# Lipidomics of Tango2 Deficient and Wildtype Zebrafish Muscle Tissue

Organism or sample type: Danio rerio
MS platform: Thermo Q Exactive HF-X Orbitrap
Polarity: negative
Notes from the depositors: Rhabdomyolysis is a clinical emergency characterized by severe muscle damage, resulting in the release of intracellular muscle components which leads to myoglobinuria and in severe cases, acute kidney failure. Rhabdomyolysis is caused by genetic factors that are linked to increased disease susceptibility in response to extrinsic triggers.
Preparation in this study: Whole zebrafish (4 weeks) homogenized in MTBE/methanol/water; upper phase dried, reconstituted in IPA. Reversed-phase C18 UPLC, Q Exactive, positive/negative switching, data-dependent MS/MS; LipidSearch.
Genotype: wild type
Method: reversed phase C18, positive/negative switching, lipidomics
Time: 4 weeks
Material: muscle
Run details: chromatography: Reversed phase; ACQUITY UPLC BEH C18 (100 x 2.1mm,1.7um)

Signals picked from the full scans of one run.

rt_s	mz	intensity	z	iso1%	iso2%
76	535.3124	5.5e5	-	-	-
76	575.3096	5.5e5	-	-	-
76	693.3725	5.3e5	-	-	-
76	435.2244	5.2e5	-	-	-
76	623.3303	5.2e5	-	-	-
76	605.3201	5.1e5	-	-	-
76	649.3092	5.1e5	-	-	-
76	565.2877	5.0e5	-	-	-
76	243.1238	5.0e5	-	-	-
76	401.2553	4.8e5	-	-	-
76	591.3405	4.8e5	-	-	-
76	401.2189	4.7e5	-	-	-
76	573.3306	4.7e5	-	-	-
76	415.1981	4.7e5	-	-	-
76	577.3245	4.6e5	-	-	-
76	535.2402	4.5e5	-	-	-
76	751.4134	4.4e5	-	-	-
76	679.3927	4.4e5	-	-	-
76	489.2353	4.4e5	-	-	-
76	343.1765	4.2e5	-	-	-
76	431.1931	4.1e5	-	-	-
76	677.3776	3.9e5	-	-	-
76	297.1345	3.9e5	-	-	-
76	603.3409	3.8e5	-	-	-
76	287.1141	3.8e5	-	-	-
76	587.3453	3.7e5	-	-	-
76	561.3303	3.7e5	-	-	-
76	275.1504	3.6e5	-	-	-
76	369.2287	3.6e5	-	-	-
76	391.2349	3.5e5	-	-	-
76	457.2450	3.5e5	-	-	-
76	573.2923	3.4e5	-	-	-
76	649.3455	3.4e5	-	-	-
76	513.3088	3.4e5	-	-	-
76	417.1776	3.3e5	-	-	-
76	421.2451	3.3e5	-	-	-
76	571.3508	3.0e5	-	-	-
76	522.2648	3.0e5	-	-	-
76	361.2236	2.9e5	-	-	-
76	723.4201	2.8e5	-	-	-
76	633.3860	2.6e5	-	-	-
77	299.1505	1.1e6	-	-	-
77	269.1223	1.1e6	-	-	-
77	415.2347	1.1e6	-	-	-
77	579.3043	9.8e5	-	-	-
77	241.1083	7.1e5	-	-	-
77	399.2395	7.0e5	-	-	-
77	547.3144	6.8e5	-	-	-
77	477.2715	6.5e5	-	-	-
77	545.2980	6.4e5	-	-	-
77	495.2818	6.4e5	-	-	-
77	519.2460	6.3e5	-	-	-
77	285.1710	6.2e5	-	-	-
77	459.2609	6.1e5	-	-	-
77	471.2607	6.0e5	-	-	-
77	343.2128	5.8e5	-	-	-
77	607.3359	5.7e5	-	-	-
77	547.2772	5.3e5	-	-	-
77	605.3562	5.0e5	-	-	-
77	283.1553	4.8e5	-	-	-
77	487.2923	4.8e5	-	-	-
77	639.3616	4.7e5	-	-	-
77	457.2816	4.6e5	-	-	-
77	369.1924	4.5e5	-	-	-
77	607.2990	4.5e5	-	-	-
77	375.1666	4.3e5	-	-	-
77	501.3081	4.1e5	-	-	-
77	255.1604	3.8e5	-	-	-
77	507.2459	3.8e5	-	-	-
77	589.3246	3.6e5	-	-	-
77	677.3414	3.6e5	-	-	-
77	311.1865	3.5e5	-	-	-
77	339.2181	3.5e5	-	-	-
77	681.4073	3.2e5	-	-	-
77	329.2337	3.1e5	-	-	-
78	218.9219	6.9e5	-	-	-
78	521.2979	6.7e5	-	-	-
78	371.2080	6.0e5	-	-	-
78	225.1497	4.9e5	-	-	-
78	441.2521	4.5e5	-	-	-
78	459.2975	4.4e5	-	-	-
78	415.2708	4.3e5	-	-	-
78	559.2773	4.3e5	-	-	-
78	449.2036	4.0e5	-	-	-
78	455.2661	4.0e5	-	-	-
78	661.3828	3.8e5	-	-	-
78	721.4037	3.4e5	-	-	-
78	469.2827	3.4e5	-	-	-
78	207.1390	3.0e5	-	-	-
78	267.1607	2.8e5	-	-	-
78	695.3505	2.8e5	-	-	-
78	647.3290	2.7e5	-	-	-
78	505.3024	2.7e5	-	-	-
78	281.1396	2.5e5	-	-	-
80	447.2611	5.8e5	-	-	-
80	371.1718	5.1e5	-	-	-
80	269.1398	4.8e5	-	-	-
80	313.2025	4.7e5	-	-	-
80	621.3152	4.1e5	-	-	-
80	309.2075	3.5e5	-	-	-
80	493.3028	3.4e5	-	-	-
80	393.2139	3.3e5	-	-	-
80	425.2571	3.1e5	-	-	-
80	557.3348	3.0e5	-	-	-
80	467.2483	2.8e5	-	-	-
80	557.3708	2.8e5	-	-	-
80	637.3093	2.8e5	-	-	-
81	203.0562	1.0e6	-	-	-
81	863.5423	9.3e5	1	34	-
81	227.1289	7.1e5	-	-	-
81	383.2447	6.8e5	-	-	-
81	241.1446	6.3e5	-	-	-
81	417.2504	5.3e5	-	-	-
81	397.2601	5.2e5	-	-	-
81	385.2602	4.9e5	-	-	-
81	413.2554	4.7e5	-	-	-
81	271.1554	4.5e5	-	-	-
81	559.3135	4.2e5	-	-	-
81	425.2917	4.2e5	-	-	-
81	371.2445	3.3e5	-	-	-
81	489.3079	2.9e5	-	-	-
81	411.2761	2.6e5	-	-	-
81	295.1915	2.5e5	-	-	-
81	303.1818	2.4e5	-	-	-
83	299.1871	1.3e6	-	-	-
83	269.1766	9.4e5	-	-	-
83	327.2184	6.5e5	-	-	-
83	271.1920	6.5e5	-	-	-
83	355.2131	6.4e5	-	-	-
83	325.2022	6.3e5	-	-	-
83	862.5809	5.0e5	-	-	-
83	253.1812	4.7e5	-	-	-
83	301.1659	4.5e5	-	-	-
83	441.2864	4.4e5	-	-	-
83	227.1654	3.6e5	-	-	-
84	341.2341	9.0e5	1	34	-
84	283.1921	8.7e5	-	-	-
84	213.1496	6.9e5	-	-	-
84	357.2288	6.6e5	-	-	-
84	447.1670	4.9e5	-	-	-
84	301.2025	3.9e5	-	-	-
84	287.2230	2.1e5	-	-	-
85	297.2072	4.4e5	-	-	-
85	475.2263	3.7e5	-	-	-
87	253.1451	9.3e5	-	-	-
87	367.2495	4.2e5	-	-	-
87	579.2025	3.4e5	-	-	-
87	457.3182	2.8e5	-	-	-
87	517.3387	2.2e5	-	-	-
87	469.3187	1.7e5	-	-	-
88	489.3267	1.6e6	1	32	-
88	591.2666	1.0e6	1	31	-
88	218.9300	9.6e5	-	-	-
88	285.1459	8.6e5	-	-	-
88	489.2789	7.9e5	-	-	-
88	374.2457	7.5e5	-	-	-
88	355.2495	3.1e5	-	-	-
88	569.2836	3.1e5	-	-	-
88	443.3020	2.8e5	-	-	-
88	381.2653	2.7e5	-	-	-
88	423.2762	2.7e5	-	-	-
88	235.9262	2.4e5	-	-	-
88	529.2456	2.1e5	-	-	-
90	243.1605	8.8e5	-	-	-
90	257.1760	5.1e5	-	-	-
90	823.0762	3.4e5	-	-	-
90	491.3420	3.3e5	-	-	-
90	323.2236	1.7e5	-	-	-
90	332.9971	1.5e5	-	-	-
91	399.2761	5.0e5	-	-	-
91	313.2388	5.0e5	-	-	-
91	1075.0786	2.9e5	-	-	-
91	565.2231	2.0e5	-	-	-
91	256.2001	1.8e5	-	-	-
91	507.3361	1.7e5	-	-	-
93	311.2235	9.0e5	-	-	-
93	283.1375	4.5e5	-	-	-
93	344.9967	1.9e5	-	-	-
94	863.5257	1.0e6	-	-	-
94	427.3072	3.4e5	-	-	-
94	294.1831	2.2e5	-	-	-
94	599.0505	1.7e5	-	-	-
95	255.1970	8.5e5	-	-	-
95	499.1728	5.5e5	-	-	-
95	228.9694	2.2e5	-	-	-
95	356.1718	2.2e5	-	-	-
95	327.2544	2.1e5	-	-	-
95	248.9958	1.5e5	-	-	-
97	369.2651	4.4e5	-	-	-
97	447.3127	3.3e5	-	-	-
97	339.2543	3.2e5	-	-	-
97	320.1903	2.8e5	-	-	-
97	371.1632	2.7e5	-	-	-
98	282.0986	3.3e5	-	-	-
98	409.2966	2.5e5	-	-	-
98	441.3230	2.4e5	-	-	-
98	385.0101	2.0e5	-	-	-
100	218.9277	8.8e5	-	-	-
100	505.3217	7.8e5	-	-	-
100	439.1897	4.5e5	-	-	-
